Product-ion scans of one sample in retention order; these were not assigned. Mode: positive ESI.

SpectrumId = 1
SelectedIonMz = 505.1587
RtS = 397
M/Z       Abundance
===================
291.1464  999
503.1426  142
215.0202  126
123.0675  124
181.0326  94
505.1517  90
317.0536  61
261.1002  52
230.1184  31
167.0174  31

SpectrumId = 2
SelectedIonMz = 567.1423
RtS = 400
M/Z       Abundance
===================
291.1463  999
567.1397  558
277.0031  525
243.9689  355
123.0671  75
229.0014  41

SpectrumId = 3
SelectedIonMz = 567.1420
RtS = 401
M/Z       Abundance
===================
291.1460  999
277.0031  632
567.1390  510
243.9691  408
258.9929  74
123.0667  56
261.9798  48
213.0051  36
226.0127  24

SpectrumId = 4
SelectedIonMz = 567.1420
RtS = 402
M/Z       Abundance
===================
291.1460  999
277.0028  637
567.1382  399
243.9688  384
258.9929  83
261.9798  60
123.0674  49
245.9658  43
213.0045  36

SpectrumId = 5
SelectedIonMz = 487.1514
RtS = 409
M/Z       Abundance
===================
487.1499  999
457.1005  297
169.0330  163
393.1411  97
429.1063  50

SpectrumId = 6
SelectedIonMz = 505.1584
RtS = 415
M/Z       Abundance
===================
291.1464  999
505.1559  274
503.1403  190
215.0211  179
123.0674  120
181.0333  102
261.1003  71
167.0180  46

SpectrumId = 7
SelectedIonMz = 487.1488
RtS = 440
M/Z       Abundance
===================
487.1466  999
457.1005  361
471.1169  158
393.1393  119
439.1447  117
411.0957  98
264.9903  73
453.1061  65
429.1074  63
163.9603  58
426.1161  51
441.1049  34
443.1200  27
266.9876  26
181.9710  25
191.9666  23

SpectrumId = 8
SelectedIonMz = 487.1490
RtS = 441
M/Z       Abundance
===================
487.1471  999
457.0998  319
163.9600  216
264.9899  206
471.1163  139
181.9703  129
393.1385  124
439.1442  104
266.9883  78
191.9668  74
441.1039  36

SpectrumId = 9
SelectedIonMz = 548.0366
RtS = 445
M/Z       Abundance
===================
291.1464  999
261.0085  419
181.0873  313
199.0257  292
474.1395  287
363.0409  277
227.0209  237
521.1360  110
88.0223   68
364.0417  35

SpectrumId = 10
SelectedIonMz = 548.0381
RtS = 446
M/Z       Abundance
===================
291.1462  999
181.0868  480
261.0082  468
363.0408  417
474.1393  400
199.0255  289
227.0207  260
459.1162  164
521.1339  112
215.0208  94
88.0223   92
441.1617  90
300.0306  79
364.0435  62

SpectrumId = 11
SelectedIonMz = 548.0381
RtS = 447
M/Z       Abundance
===================
291.1462  999
261.0087  390
199.0259  279
227.0208  221
245.9853  115
211.9972  111
181.0872  64
134.0282  59
363.0421  45
474.1372  42
215.0211  36
88.0226   21

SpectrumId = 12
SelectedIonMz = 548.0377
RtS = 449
M/Z       Abundance
===================
291.1468  999
261.0087  410
199.0261  281
227.0209  257
211.9978  117
245.9849  100
123.0678  64
134.0279  41
181.0876  23

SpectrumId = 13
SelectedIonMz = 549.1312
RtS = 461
M/Z       Abundance
===================
549.1291  999
291.1465  247
134.0277  228
501.0730  126
469.1010  95
215.0202  79
455.1367  74
427.1444  58
363.9902  54

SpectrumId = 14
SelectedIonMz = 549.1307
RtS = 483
M/Z       Abundance
===================
549.1284  999
501.0728  170
230.9981  164
547.1136  156
531.1202  148
469.1010  94
473.0782  75
487.1097  64
441.1069  59
517.0695  59
455.1341  58
359.1359  50
427.1442  46
499.1096  43
203.0038  41
485.0796  24
181.0868  19
291.1454  13

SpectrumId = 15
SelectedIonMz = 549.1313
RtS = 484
M/Z       Abundance
===================
549.1277  999
501.0726  195
547.1133  164
531.1198  161
230.9981  126
469.1006  97
473.0773  73
487.1092  70
441.1069  61
359.1368  57
427.1440  51
517.0681  45

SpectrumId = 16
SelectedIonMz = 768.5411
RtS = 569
M/Z       Abundance
===================
398.2425  999
376.2608  410
393.2869  148
582.8583  25

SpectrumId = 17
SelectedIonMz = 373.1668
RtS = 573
M/Z       Abundance
===================
292.2033  999
209.1298  911
302.1876  900
218.1304  422
119.0497  233

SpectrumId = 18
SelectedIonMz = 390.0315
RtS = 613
M/Z       Abundance
===================
390.0293  999
375.0063  756
359.9831  293
331.9881  55

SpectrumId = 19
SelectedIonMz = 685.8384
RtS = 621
M/Z       Abundance
===================
685.8359  999
136.0773  118
120.0823  113
70.0658   52

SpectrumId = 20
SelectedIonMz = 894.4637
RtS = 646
M/Z       Abundance
===================
686.3536  999
159.0931  296
115.0878  193
655.3409  193
130.0664  180
214.1571  58
72.0815   42

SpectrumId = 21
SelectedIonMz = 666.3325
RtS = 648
M/Z       Abundance
===================
666.3301  999
120.0826  151
70.0656   100
86.0969   68
233.1669  55

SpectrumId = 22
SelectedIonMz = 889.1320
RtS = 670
M/Z       Abundance
===================
666.8463  999
159.0928  295
115.0874  173
130.0658  147
652.8513  53

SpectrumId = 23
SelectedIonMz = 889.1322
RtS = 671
M/Z       Abundance
===================
666.8472  999
159.0928  310
115.0883  195
214.1568  48
258.1611  47
72.0808   46

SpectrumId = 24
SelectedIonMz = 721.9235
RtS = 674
M/Z       Abundance
===================
159.0930  999
248.1408  622
721.9188  438
231.1143  415
300.1723  300
691.8958  199
272.1774  147
199.1456  146
130.0663  121
86.0971   95
132.0816  85
171.1501  74
486.2507  68
399.2399  68
361.2238  66
547.3036  66
298.2142  54
286.1563  49

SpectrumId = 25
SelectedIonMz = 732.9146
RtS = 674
M/Z       Abundance
===================
199.1457  999
159.0930  869
171.1505  755
231.1143  381
72.0811   356
248.1409  280
130.0659  172
300.1719  139
286.1565  82
258.1611  66

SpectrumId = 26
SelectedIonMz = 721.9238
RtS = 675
M/Z       Abundance
===================
159.0927  999
248.1406  626
231.1139  413
300.1718  301
691.8936  194
272.1767  148
199.1454  122
130.0661  114
86.0972   89
132.0818  77
187.0881  74
547.3033  67
361.2242  66
171.1501  66
399.2394  66
486.2500  60
298.2133  59
286.1564  53

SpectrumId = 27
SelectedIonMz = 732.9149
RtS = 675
M/Z       Abundance
===================
199.1453  999
159.0927  966
171.1503  916
231.1142  442
248.1410  330
72.0810   325
130.0659  174
300.1721  133
286.1572  131
258.1629  60

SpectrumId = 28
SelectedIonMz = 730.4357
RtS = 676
M/Z       Abundance
===================
159.0928  999
199.1454  895
171.1499  755
72.0809   328
248.1402  324
300.1718  165
722.4235  144

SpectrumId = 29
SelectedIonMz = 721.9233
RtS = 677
M/Z       Abundance
===================
159.0930  999
248.1409  571
231.1144  411
300.1721  290
691.3937  176
199.1459  140
272.1774  131
130.0664  119
132.0818  81
171.1507  81
187.0887  71
486.2515  63
286.1564  62
547.3029  55
298.2142  55
361.2245  53
399.2403  51
413.2551  48

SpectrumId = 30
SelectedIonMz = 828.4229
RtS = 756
M/Z       Abundance
===================
159.0929  999
828.4186  657
248.1408  543
231.1144  314
797.3906  269
300.1722  159
130.0660  146
272.1788  99
361.2244  62
809.3685  58
132.0826  49
510.2073  43
411.1415  36

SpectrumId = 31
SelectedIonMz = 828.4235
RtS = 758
M/Z       Abundance
===================
159.0928  999
248.1409  562
231.1143  301
797.8925  253
300.1720  142
86.0971   127
272.1786  118
361.2229  58
132.0817  53
809.3691  47
510.2124  46

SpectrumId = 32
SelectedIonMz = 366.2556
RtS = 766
M/Z       Abundance
===================
131.0028  999
366.2533  397
223.1017  96

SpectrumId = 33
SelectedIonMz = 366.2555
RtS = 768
M/Z       Abundance
===================
131.0028  999
366.2534  525
93.0554   68

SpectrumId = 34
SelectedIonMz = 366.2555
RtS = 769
M/Z       Abundance
===================
366.2531  999
131.0027  655
93.0556   105

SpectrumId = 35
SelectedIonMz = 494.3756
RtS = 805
M/Z       Abundance
===================
112.0291  999
336.2428  945
224.1367  340
223.0501  334
494.3717  151
373.2274  120
131.0029  109
121.0347  102
281.1793  99
317.2025  47
95.0859   38
81.0705   26

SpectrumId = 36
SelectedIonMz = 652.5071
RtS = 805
M/Z       Abundance
===================
339.2513  999
336.2433  661
224.1364  499
494.3726  375
112.0291  101
223.0501  36
373.2267  34

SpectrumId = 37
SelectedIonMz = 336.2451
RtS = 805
M/Z       Abundance
===================
112.0290  999
131.0025  827
336.2427  682
224.1363  408
281.1800  306
299.1910  293
112.9918  109
95.0859   77
66.0042   61
90.0159   58
81.0104   57

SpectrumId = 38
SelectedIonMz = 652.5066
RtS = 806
M/Z       Abundance
===================
339.2518  999
336.2437  592
224.1365  533
494.3734  349
112.0293  105
223.0500  39
373.2270  37

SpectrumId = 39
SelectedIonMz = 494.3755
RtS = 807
M/Z       Abundance
===================
112.0292  999
336.2435  795
223.0506  326
494.3723  143
131.0025  117
373.2279  111
121.0349  93
281.1801  90
299.1909  75
85.1018   32
71.0863   25

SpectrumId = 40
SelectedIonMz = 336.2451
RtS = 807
M/Z       Abundance
===================
112.0296  999
131.0026  774
336.2434  713
224.1364  420
281.1790  269
299.1915  254
112.9921  130
95.0863   113
90.0158   83
75.0101   76
84.0163   67

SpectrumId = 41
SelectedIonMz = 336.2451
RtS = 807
M/Z       Abundance
===================
112.0290  999
131.0027  901
336.2434  599
281.1792  301
224.1362  300
149.0130  193
112.9919  119
84.0158   92

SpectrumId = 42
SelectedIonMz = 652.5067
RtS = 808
M/Z       Abundance
===================
339.2513  999
336.2435  558
224.1368  514
494.3727  330
112.0291  108

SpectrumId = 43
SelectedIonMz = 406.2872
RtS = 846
M/Z       Abundance
===================
131.0028  999
406.2843  502
223.0502  225
95.0861   97

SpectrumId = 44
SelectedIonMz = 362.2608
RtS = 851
M/Z       Abundance
===================
362.2588  999
112.0294  908
131.0027  893
307.1961  781
325.2062  658
149.0131  275
81.0705   128

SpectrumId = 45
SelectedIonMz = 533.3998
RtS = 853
M/Z       Abundance
===================
362.2589  999
112.0293  410
533.3972  379
307.1956  281
325.2072  247
223.0508  184
131.0028  110
209.1130  69
83.0861   67
381.2314  44
121.1018  40
95.0866   32
287.1183  27

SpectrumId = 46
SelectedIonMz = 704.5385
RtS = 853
M/Z       Abundance
===================
365.2673  999
362.2592  348
533.3960  224
237.1445  117
307.1961  33
381.2321  23
325.2061  22

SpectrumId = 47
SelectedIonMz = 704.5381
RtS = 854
M/Z       Abundance
===================
365.2674  999
362.2593  332
533.3967  229
237.1445  107
307.1960  30
325.2063  24
381.2325  23

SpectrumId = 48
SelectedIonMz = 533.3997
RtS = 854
M/Z       Abundance
===================
362.2588  999
112.0293  449
533.3958  406
307.1957  322
325.2076  263
223.0509  222
237.1445  113
131.0026  103
209.1128  74
95.0868   65
121.0349  52

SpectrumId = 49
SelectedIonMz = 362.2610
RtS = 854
M/Z       Abundance
===================
362.2589  999
112.0294  956
307.1960  923
131.0029  861
325.2070  722
237.1423  201
95.0865   183
81.0708   123
227.0955  92

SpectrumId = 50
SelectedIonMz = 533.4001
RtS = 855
M/Z       Abundance
===================
362.2578  999
533.3954  404
112.0294  333
307.1959  307
325.2068  217
223.0505  166
209.1127  52
95.0862   48

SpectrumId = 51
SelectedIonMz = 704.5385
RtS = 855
M/Z       Abundance
===================
365.2676  999
362.2599  290
533.3963  216
237.1449  110
307.1959  25
325.2078  22

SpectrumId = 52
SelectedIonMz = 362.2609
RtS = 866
M/Z       Abundance
===================
307.1957  999
325.2070  909
362.2581  778
131.0030  678
95.0867   262

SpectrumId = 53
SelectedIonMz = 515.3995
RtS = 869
M/Z       Abundance
===================
112.0293  999
350.2587  729
223.0504  350
515.3964  152
121.0346  107
387.2437  98
295.1955  76
85.1016   34

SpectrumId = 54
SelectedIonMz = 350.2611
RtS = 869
M/Z       Abundance
===================
112.0294  999
131.0030  869
350.2585  710
231.1438  369
313.2071  232
112.9928  99
75.0104   77

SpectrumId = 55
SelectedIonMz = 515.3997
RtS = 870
M/Z       Abundance
===================
112.0292  999
350.2596  714
223.0509  322
231.1444  290
515.3951  157
295.1953  106
121.0345  100
71.0864   33

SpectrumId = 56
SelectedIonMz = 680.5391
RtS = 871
M/Z       Abundance
===================
353.2676  999
350.2594  434
231.1443  404
515.3967  300
112.0293  75
115.0877  22

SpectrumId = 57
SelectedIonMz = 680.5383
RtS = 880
M/Z       Abundance
===================
353.2679  999
350.2598  548
515.3968  205
231.1451  104
387.2444  25

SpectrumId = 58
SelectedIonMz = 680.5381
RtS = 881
M/Z       Abundance
===================
353.2674  999
350.2594  588
350.7610  254
515.3961  232
354.2709  153
231.1447  95
387.2434  24

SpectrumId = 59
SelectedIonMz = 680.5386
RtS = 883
M/Z       Abundance
===================
353.2668  999
350.2587  565
515.3958  234
231.1443  93
387.2426  25

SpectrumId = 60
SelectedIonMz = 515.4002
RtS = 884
M/Z       Abundance
===================
350.2590  999
231.1445  545
515.3951  419
112.0294  416
223.0509  365
387.2426  276
131.0027  219
295.1962  217
313.2061  207
85.1024   68
71.0866   41

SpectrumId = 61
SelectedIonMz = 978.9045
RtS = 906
M/Z       Abundance
===================
155.0716  999
976.4141  815
69.0342   291
367.1367  171

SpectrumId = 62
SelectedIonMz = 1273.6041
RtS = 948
M/Z       Abundance
===================
637.3057  999
638.3087  340
1273.5980 311
581.2430  145

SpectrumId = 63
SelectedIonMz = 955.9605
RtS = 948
M/Z       Abundance
===================
637.3051  999
581.2432  318
525.1810  30

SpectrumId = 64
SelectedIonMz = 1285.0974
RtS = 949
M/Z       Abundance
===================
637.3052  999
659.2867  643
1273.5972 357
1285.0914 160
581.2437  115
966.9432  92
654.3338  26

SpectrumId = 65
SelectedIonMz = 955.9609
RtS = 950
M/Z       Abundance
===================
637.3047  999
581.2426  309
525.1814  32

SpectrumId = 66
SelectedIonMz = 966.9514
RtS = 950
M/Z       Abundance
===================
637.3050  999
659.2871  740
966.9429  545
581.2432  373
654.3315  52

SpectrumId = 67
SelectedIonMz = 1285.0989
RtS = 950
M/Z       Abundance
===================
637.3053  999
659.2870  659
1273.5992 347
1285.0923 176
581.2433  114
966.4379  76
654.3313  25

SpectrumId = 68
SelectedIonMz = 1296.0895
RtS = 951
M/Z       Abundance
===================
659.2883  999
660.2914  374
977.9355  112
661.2951  80
637.3065  53
659.7892  41
1293.5881 28

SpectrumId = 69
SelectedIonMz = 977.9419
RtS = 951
M/Z       Abundance
===================
659.2875  999
977.9359  519
660.2910  352
637.3063  72
974.9344  32
654.3312  21

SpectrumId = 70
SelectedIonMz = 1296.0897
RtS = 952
M/Z       Abundance
===================
659.2875  999
660.2911  353
977.9351  161
637.3061  86
1293.6001 45
975.4595  28

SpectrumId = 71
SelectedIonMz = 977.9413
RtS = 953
M/Z       Abundance
===================
659.2874  999
977.9345  584
660.2911  361
637.3059  85
974.9415  40
654.3306  23

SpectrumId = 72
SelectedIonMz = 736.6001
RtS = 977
M/Z       Abundance
===================
381.2986  999
378.2905  367
557.4426  168
245.1603  46

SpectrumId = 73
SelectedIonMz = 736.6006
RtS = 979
M/Z       Abundance
===================
381.2980  999
378.2901  374
557.4415  180
245.1598  43

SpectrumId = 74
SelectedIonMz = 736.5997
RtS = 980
M/Z       Abundance
===================
381.2981  999
378.2898  432
557.4420  207
245.1603  48

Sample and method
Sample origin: Burkholderia cenocepacia
Instrument: impact II
Time: 24 h
Dose: 30 uM
Extract: ethyl acetate liquid-liquid
Medium: SCFM2
Strain: C5424
Data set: Burkholderia trimethoprim SCFM2vsLB
